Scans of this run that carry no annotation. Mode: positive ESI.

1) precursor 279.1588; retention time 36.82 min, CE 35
| m/z | rel. int. |
|---|---|
| 148.9507 | 28 |
| 166.9990 | 34 |
| 177.0843 | 2 |
| 204.9256 | 100 |
| 237.8426 | 14 |
| 251.1688 | 4 |
| 261.2291 | 8 |

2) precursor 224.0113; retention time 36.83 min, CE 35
| m/z | rel. int. |
|---|---|
| 147.0196 | 3 |
| 153.1033 | 10 |
| 164.9892 | 2 |
| 176.9690 | 3 |
| 178.1737 | 3 |
| 182.8680 | 100 |
| 195.1221 | 2 |
| 196.2459 | 3 |
| 201.0421 | 5 |
| 205.0354 | 4 |
| 206.0862 | 7 |
| 207.0191 | 27 |
| 208.2306 | 7 |
| 209.8133 | 2 |

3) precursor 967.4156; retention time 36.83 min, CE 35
| m/z | rel. int. |
|---|---|
| 847.7178 | 11 |
| 872.8397 | 10 |
| 878.8267 | 6 |
| 886.6446 | 17 |
| 903.4620 | 21 |
| 909.8327 | 23 |
| 911.6955 | 7 |
| 921.9193 | 24 |
| 924.5054 | 7 |
| 931.6984 | 12 |
| 948.6470 | 11 |
| 950.1614 | 100 |
| 952.6292 | 12 |
| 958.6448 | 13 |

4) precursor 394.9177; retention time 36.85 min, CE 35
| m/z | rel. int. |
|---|---|
| 143.1438 | 13 |
| 155.1614 | 5 |
| 185.0714 | 13 |
| 215.1651 | 4 |
| 238.9951 | 4 |
| 245.0587 | 7 |
| 265.2683 | 12 |
| 268.3132 | 4 |
| 277.0930 | 3 |
| 291.1474 | 12 |
| 292.9951 | 64 |
| 309.2568 | 21 |
| 311.2593 | 10 |
| 313.2571 | 3 |
| 317.0356 | 13 |
| 331.0705 | 10 |
| 333.3452 | 14 |
| 334.0244 | 11 |
| 338.7871 | 14 |
| 339.4041 | 10 |
| 342.1092 | 47 |
| 349.3604 | 27 |
| 350.4338 | 7 |
| 351.8474 | 7 |
| 352.9718 | 19 |
| 353.9272 | 28 |
| 361.2180 | 18 |
| 368.1318 | 8 |
| 371.8558 | 4 |
| 376.9302 | 100 |
| 380.2497 | 13 |
| 386.0779 | 48 |

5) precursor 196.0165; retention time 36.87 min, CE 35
| m/z | rel. int. |
|---|---|
| 89.0580 | 5 |
| 94.9823 | 2 |
| 110.0043 | 5 |
| 123.9498 | 3 |
| 133.0723 | 3 |
| 134.0482 | 3 |
| 137.9919 | 100 |
| 139.0991 | 17 |
| 152.0759 | 7 |
| 154.9699 | 94 |
| 178.0840 | 11 |
| 179.1299 | 3 |

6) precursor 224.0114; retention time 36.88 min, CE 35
| m/z | rel. int. |
|---|---|
| 129.0031 | 4 |
| 138.1220 | 3 |
| 145.0399 | 2 |
| 152.0921 | 3 |
| 153.1616 | 10 |
| 177.1209 | 4 |
| 182.9124 | 100 |
| 187.1658 | 4 |
| 196.1432 | 4 |
| 206.1181 | 6 |
| 207.0520 | 18 |
| 208.1896 | 7 |

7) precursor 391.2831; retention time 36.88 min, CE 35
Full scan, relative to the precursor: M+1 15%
| m/z | rel. int. |
|---|---|
| 138.1521 | 3 |
| 148.9758 | 100 |
| 150.0353 | 44 |
| 167.1074 | 18 |
| 167.9542 | 7 |
| 190.1013 | 4 |
| 229.9313 | 9 |
| 259.7533 | 7 |
| 261.1143 | 2 |
| 263.1047 | 5 |
| 275.1261 | 3 |
| 279.2356 | 7 |
| 280.0421 | 24 |
| 297.2585 | 4 |
| 302.7107 | 2 |
| 333.9803 | 5 |
| 335.2478 | 4 |
| 346.9704 | 14 |
| 348.0017 | 12 |
| 349.9691 | 3 |
| 351.1522 | 27 |
| 365.3006 | 9 |
| 368.4312 | 13 |
| 370.9684 | 7 |
| 374.0872 | 36 |
| 374.9696 | 26 |
| 380.1972 | 15 |

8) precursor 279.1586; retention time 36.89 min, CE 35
| m/z | rel. int. |
|---|---|
| 135.0136 | 3 |
| 149.0630 | 29 |
| 167.0610 | 20 |
| 201.1301 | 2 |
| 204.8623 | 100 |
| 237.1618 | 3 |
| 237.9769 | 4 |
| 251.2351 | 3 |
| 261.0345 | 12 |

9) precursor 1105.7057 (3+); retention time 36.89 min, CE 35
| m/z | rel. int. |
|---|---|
| 669.4438 | 100 |
| 974.2507 | 79 |
| 1013.4331 | 18 |
| 1087.3903 | 53 |
| 1088.5201 | 29 |
| 1114.5684 | 30 |
| 1159.5796 | 59 |

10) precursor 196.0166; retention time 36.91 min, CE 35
| m/z | rel. int. |
|---|---|
| 89.0389 | 3 |
| 110.0726 | 4 |
| 133.1319 | 4 |
| 137.9886 | 100 |
| 139.1034 | 14 |
| 151.9851 | 5 |
| 154.9827 | 67 |
| 163.0283 | 3 |
| 173.0604 | 3 |
| 177.1324 | 2 |
| 178.0049 | 3 |
| 178.9012 | 2 |
| 180.0952 | 3 |

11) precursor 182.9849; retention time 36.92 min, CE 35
| m/z | rel. int. |
|---|---|
| 122.9711 | 3 |
| 141.9272 | 100 |
| 165.0323 | 4 |

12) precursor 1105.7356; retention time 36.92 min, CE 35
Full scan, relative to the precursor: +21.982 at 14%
| m/z | rel. int. |
|---|---|
| 891.9471 | 41 |
| 979.8228 | 75 |
| 1040.5447 | 100 |
| 1076.4479 | 100 |

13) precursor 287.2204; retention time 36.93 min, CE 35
| m/z | rel. int. |
|---|---|
| 119.0651 | 4 |
| 124.9088 | 2 |
| 147.0213 | 4 |
| 159.0946 | 4 |
| 161.0234 | 3 |
| 163.1010 | 4 |
| 175.0220 | 13 |
| 188.8844 | 11 |
| 192.8928 | 2 |
| 199.2055 | 3 |
| 215.2092 | 3 |
| 217.1396 | 11 |
| 223.0516 | 10 |
| 225.0089 | 12 |
| 227.0108 | 4 |
| 228.0089 | 4 |
| 230.9963 | 10 |
| 240.9626 | 17 |
| 245.9241 | 100 |
| 246.9966 | 3 |
| 259.2830 | 8 |
| 263.8086 | 12 |
| 271.0568 | 10 |

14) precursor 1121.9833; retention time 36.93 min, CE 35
| m/z | rel. int. |
|---|---|
| 343.2119 | 3 |
| 667.2283 | 2 |
| 678.1892 | 3 |
| 766.2299 | 10 |
| 778.0929 | 15 |
| 779.1818 | 6 |
| 791.4156 | 2 |
| 858.1144 | 4 |
| 878.0425 | 41 |
| 890.1842 | 35 |
| 891.2043 | 7 |
| 990.2152 | 100 |
| 991.1191 | 9 |
| 1080.3287 | 2 |

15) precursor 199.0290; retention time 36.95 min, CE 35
| m/z | rel. int. |
|---|---|
| 67.0288 | 4 |
| 68.9596 | 11 |
| 70.9869 | 3 |
| 72.0824 | 5 |
| 78.8989 | 5 |
| 81.0594 | 9 |
| 83.0140 | 17 |
| 84.0358 | 2 |
| 86.0411 | 3 |
| 92.9483 | 7 |
| 94.9947 | 6 |
| 97.1178 | 18 |
| 98.0742 | 2 |
| 100.0204 | 8 |
| 106.9436 | 10 |
| 109.0220 | 2 |
| 111.0787 | 11 |
| 113.9864 | 6 |
| 121.0823 | 9 |
| 124.0159 | 2 |
| 125.0522 | 3 |
| 157.9285 | 100 |
| 163.1856 | 4 |
| 180.1320 | 4 |
| 181.1866 | 6 |

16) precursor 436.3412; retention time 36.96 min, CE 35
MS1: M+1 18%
| m/z | rel. int. |
|---|---|
| 225.0001 | 3 |
| 260.7158 | 4 |
| 278.7617 | 5 |
| 391.1452 | 100 |
| 393.1978 | 3 |
| 394.8358 | 3 |
| 408.0854 | 2 |
| 412.9731 | 2 |
| 418.1269 | 4 |

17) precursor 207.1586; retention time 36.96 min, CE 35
| m/z | rel. int. |
|---|---|
| 89.0491 | 21 |
| 101.0311 | 4 |
| 107.1282 | 3 |
| 119.0882 | 2 |
| 123.1270 | 4 |
| 133.0320 | 53 |
| 145.0071 | 41 |
| 149.0444 | 3 |
| 151.0665 | 100 |
| 165.9772 | 4 |
| 179.0276 | 3 |
| 189.1276 | 14 |

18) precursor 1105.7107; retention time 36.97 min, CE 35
| m/z | rel. int. |
|---|---|
| 997.8942 | 90 |
| 1033.0284 | 79 |
| 1085.0404 | 27 |
| 1087.4906 | 100 |

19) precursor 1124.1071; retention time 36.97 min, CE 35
| m/z | rel. int. |
|---|---|
| 778.2593 | 69 |
| 878.2572 | 24 |
| 879.0342 | 49 |
| 891.3253 | 10 |
| 990.8746 | 15 |
| 992.5370 | 38 |
| 1033.9497 | 45 |
| 1066.7689 | 43 |
| 1087.1113 | 18 |
| 1095.2631 | 12 |
| 1106.9308 | 100 |
| 1124.1188 | 64 |

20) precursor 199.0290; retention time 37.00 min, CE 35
| m/z | rel. int. |
|---|---|
| 66.9690 | 3 |
| 68.9647 | 9 |
| 71.0796 | 3 |
| 72.0405 | 2 |
| 78.9625 | 6 |
| 81.0207 | 9 |
| 83.0985 | 14 |
| 86.0640 | 4 |
| 92.9850 | 6 |
| 95.1153 | 7 |
| 96.9715 | 25 |
| 100.1198 | 8 |
| 107.0748 | 12 |
| 109.0452 | 3 |
| 111.0059 | 13 |
| 112.0114 | 2 |
| 114.0466 | 7 |
| 121.0752 | 10 |
| 125.1472 | 4 |
| 128.0307 | 4 |
| 134.9574 | 3 |
| 156.1640 | 3 |
| 157.9121 | 100 |
| 163.1485 | 3 |
| 180.1615 | 5 |
| 181.1589 | 3 |

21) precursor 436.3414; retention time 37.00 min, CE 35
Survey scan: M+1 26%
| m/z | rel. int. |
|---|---|
| 149.0551 | 4 |
| 390.4331 | 11 |
| 391.0515 | 100 |
| 391.8573 | 2 |
| 409.4058 | 3 |
| 418.0894 | 4 |
| 419.0666 | 4 |
| 429.1032 | 5 |

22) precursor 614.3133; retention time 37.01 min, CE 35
| m/z | rel. int. |
|---|---|
| 213.2688 | 14 |
| 283.2979 | 10 |
| 309.3009 | 15 |
| 358.1409 | 11 |
| 359.1788 | 20 |
| 498.1163 | 11 |
| 510.9456 | 22 |
| 523.7787 | 13 |
| 526.6192 | 12 |
| 534.3265 | 28 |
| 555.2669 | 21 |
| 568.1830 | 9 |
| 569.1813 | 40 |
| 570.2394 | 20 |
| 572.8193 | 66 |
| 573.7860 | 17 |
| 577.9493 | 10 |
| 584.9625 | 7 |
| 594.6523 | 7 |
| 596.0462 | 12 |
| 596.8861 | 100 |

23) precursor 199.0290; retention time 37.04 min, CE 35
| m/z | rel. int. |
|---|---|
| 66.9556 | 3 |
| 68.9074 | 11 |
| 71.0035 | 2 |
| 72.0401 | 3 |
| 78.9158 | 3 |
| 80.9217 | 10 |
| 82.9479 | 18 |
| 84.0540 | 3 |
| 86.0888 | 4 |
| 92.9418 | 10 |
| 95.0621 | 9 |
| 96.0681 | 3 |
| 97.0399 | 19 |
| 98.0818 | 2 |
| 100.0644 | 8 |
| 106.9843 | 11 |
| 111.1096 | 9 |
| 114.1042 | 5 |
| 121.1047 | 13 |
| 125.0482 | 4 |
| 128.0900 | 4 |
| 135.0796 | 4 |
| 139.0908 | 2 |
| 156.0879 | 3 |
| 157.9762 | 100 |
| 180.1048 | 4 |
| 181.1489 | 4 |

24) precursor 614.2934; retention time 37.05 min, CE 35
| m/z | rel. int. |
|---|---|
| 201.0381 | 22 |
| 297.1428 | 15 |
| 345.1337 | 13 |
| 358.0731 | 14 |
| 375.2975 | 6 |
| 396.1635 | 45 |
| 443.7674 | 17 |
| 531.7576 | 48 |
| 543.3200 | 32 |
| 551.5439 | 18 |
| 564.0501 | 20 |
| 568.4284 | 37 |
| 572.9753 | 51 |
| 578.1431 | 73 |
| 578.9779 | 31 |
| 586.3383 | 89 |
| 587.0347 | 13 |
| 594.2230 | 66 |
| 596.1100 | 100 |
| 597.2206 | 18 |
| 598.0137 | 36 |
| 598.9478 | 15 |
| 602.3370 | 65 |

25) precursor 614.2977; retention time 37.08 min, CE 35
| m/z | rel. int. |
|---|---|
| 220.0427 | 27 |
| 488.0433 | 58 |
| 496.9715 | 18 |
| 509.4616 | 14 |
| 520.2332 | 39 |
| 567.9426 | 43 |
| 569.8970 | 83 |
| 571.9350 | 35 |
| 572.9703 | 68 |
| 573.7880 | 10 |
| 578.0570 | 10 |
| 586.8935 | 10 |
| 589.5997 | 25 |
| 591.3299 | 14 |
| 596.0854 | 100 |
| 605.2928 | 41 |

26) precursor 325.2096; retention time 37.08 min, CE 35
| m/z | rel. int. |
|---|---|
| 212.1578 | 3 |
| 213.1338 | 4 |
| 268.1957 | 45 |
| 269.1905 | 100 |
| 307.0898 | 2 |

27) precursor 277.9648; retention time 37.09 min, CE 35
| m/z | rel. int. |
|---|---|
| 148.9982 | 2 |
| 159.0614 | 3 |
| 176.8619 | 3 |
| 189.0900 | 2 |
| 190.9768 | 3 |
| 202.0916 | 3 |
| 231.2215 | 4 |
| 232.1288 | 2 |
| 235.1625 | 100 |
| 237.0704 | 56 |
| 241.2293 | 3 |
| 251.0092 | 5 |
| 254.8582 | 14 |
| 259.2883 | 18 |
| 260.1319 | 14 |

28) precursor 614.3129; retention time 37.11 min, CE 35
| m/z | rel. int. |
|---|---|
| 416.7237 | 17 |
| 464.8634 | 29 |
| 498.1612 | 67 |
| 529.6875 | 100 |
| 556.8203 | 16 |
| 567.9680 | 87 |
| 573.6480 | 27 |
| 579.0115 | 25 |
| 595.3486 | 23 |
| 596.7803 | 30 |
| 607.2927 | 58 |

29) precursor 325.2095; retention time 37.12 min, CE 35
| m/z | rel. int. |
|---|---|
| 212.0974 | 4 |
| 213.1846 | 2 |
| 268.1676 | 56 |
| 269.1682 | 100 |
| 283.8430 | 2 |
| 307.1610 | 2 |

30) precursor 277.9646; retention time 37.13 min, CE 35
| m/z | rel. int. |
|---|---|
| 127.0048 | 4 |
| 171.1984 | 7 |
| 192.8630 | 3 |
| 235.2435 | 100 |
| 237.0397 | 70 |
| 246.1584 | 3 |
| 249.7671 | 7 |
| 259.1152 | 8 |
| 259.9807 | 19 |
| 261.0597 | 3 |

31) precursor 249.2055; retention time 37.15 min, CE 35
| m/z | rel. int. |
|---|---|
| 100.9460 | 6 |
| 114.9387 | 36 |
| 117.0767 | 13 |
| 172.9844 | 100 |
| 175.1008 | 8 |
| 203.1446 | 4 |
| 207.9388 | 4 |
| 231.2717 | 4 |

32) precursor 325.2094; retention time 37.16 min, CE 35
| m/z | rel. int. |
|---|---|
| 213.1317 | 3 |
| 268.1722 | 50 |
| 269.1804 | 100 |
| 306.9992 | 3 |

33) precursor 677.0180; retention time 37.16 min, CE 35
| m/z | rel. int. |
|---|---|
| 530.0557 | 21 |
| 594.7896 | 18 |
| 597.0411 | 6 |
| 605.8577 | 9 |
| 606.9393 | 53 |
| 609.0800 | 38 |
| 612.6303 | 23 |
| 630.9773 | 26 |
| 633.8920 | 6 |
| 635.8699 | 16 |
| 636.7079 | 18 |
| 637.3746 | 33 |
| 656.5361 | 5 |
| 659.1436 | 100 |
| 659.9420 | 34 |
| 661.6542 | 17 |
| 662.4566 | 41 |

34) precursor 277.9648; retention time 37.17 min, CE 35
| m/z | rel. int. |
|---|---|
| 148.9901 | 2 |
| 160.9354 | 3 |
| 165.9986 | 3 |
| 215.2427 | 2 |
| 231.9719 | 2 |
| 235.2286 | 77 |
| 236.8191 | 100 |
| 260.1810 | 9 |
| 262.1183 | 3 |

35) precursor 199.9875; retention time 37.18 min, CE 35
| m/z | rel. int. |
|---|---|
| 158.8659 | 100 |

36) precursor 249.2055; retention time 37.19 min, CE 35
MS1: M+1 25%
| m/z | rel. int. |
|---|---|
| 100.9613 | 9 |
| 114.9919 | 35 |
| 116.9809 | 15 |
| 173.1416 | 100 |
| 175.0080 | 12 |
| 191.0715 | 3 |
| 193.0327 | 6 |
| 203.0056 | 3 |
| 207.1480 | 3 |
| 208.1542 | 5 |
| 220.8439 | 5 |
| 231.0633 | 14 |
| 232.8477 | 2 |

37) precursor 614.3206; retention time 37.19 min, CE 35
| m/z | rel. int. |
|---|---|
| 404.9583 | 12 |
| 448.3000 | 12 |
| 469.9442 | 14 |
| 517.0350 | 23 |
| 523.3434 | 15 |
| 525.4512 | 19 |
| 555.4423 | 23 |
| 568.2331 | 89 |
| 569.6631 | 39 |
| 572.3766 | 26 |
| 578.6448 | 25 |
| 584.8282 | 15 |
| 586.0723 | 21 |
| 591.4113 | 14 |
| 596.0952 | 100 |
| 597.1113 | 54 |
| 598.8565 | 38 |

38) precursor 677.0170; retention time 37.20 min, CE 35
| m/z | rel. int. |
|---|---|
| 259.9934 | 19 |
| 407.1511 | 10 |
| 520.7982 | 22 |
| 551.1542 | 8 |
| 564.3631 | 27 |
| 581.0712 | 13 |
| 624.8332 | 46 |
| 630.5906 | 73 |
| 631.2162 | 37 |
| 632.9273 | 56 |
| 636.0135 | 19 |
| 648.6049 | 31 |
| 653.2706 | 76 |
| 658.4254 | 100 |
| 659.5590 | 67 |

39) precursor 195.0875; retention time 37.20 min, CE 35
| m/z | rel. int. |
|---|---|
| 89.0232 | 6 |
| 109.8706 | 2 |
| 133.0851 | 4 |
| 138.0516 | 100 |
| 151.0841 | 6 |
| 153.9159 | 5 |
| 162.9939 | 2 |
| 177.0573 | 6 |

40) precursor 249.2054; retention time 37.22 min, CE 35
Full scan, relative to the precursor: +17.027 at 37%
| m/z | rel. int. |
|---|---|
| 100.9207 | 8 |
| 115.0806 | 27 |
| 117.0684 | 17 |
| 172.9431 | 100 |
| 175.1249 | 5 |
| 193.0758 | 5 |
| 203.0225 | 4 |
| 207.1055 | 3 |
| 207.9849 | 3 |
| 220.9710 | 2 |
| 230.9955 | 12 |

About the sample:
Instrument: LTQ-FT (Thermo Fisher Scientific)
Run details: blank or medium control
Project: LC-MS analysis of parsley
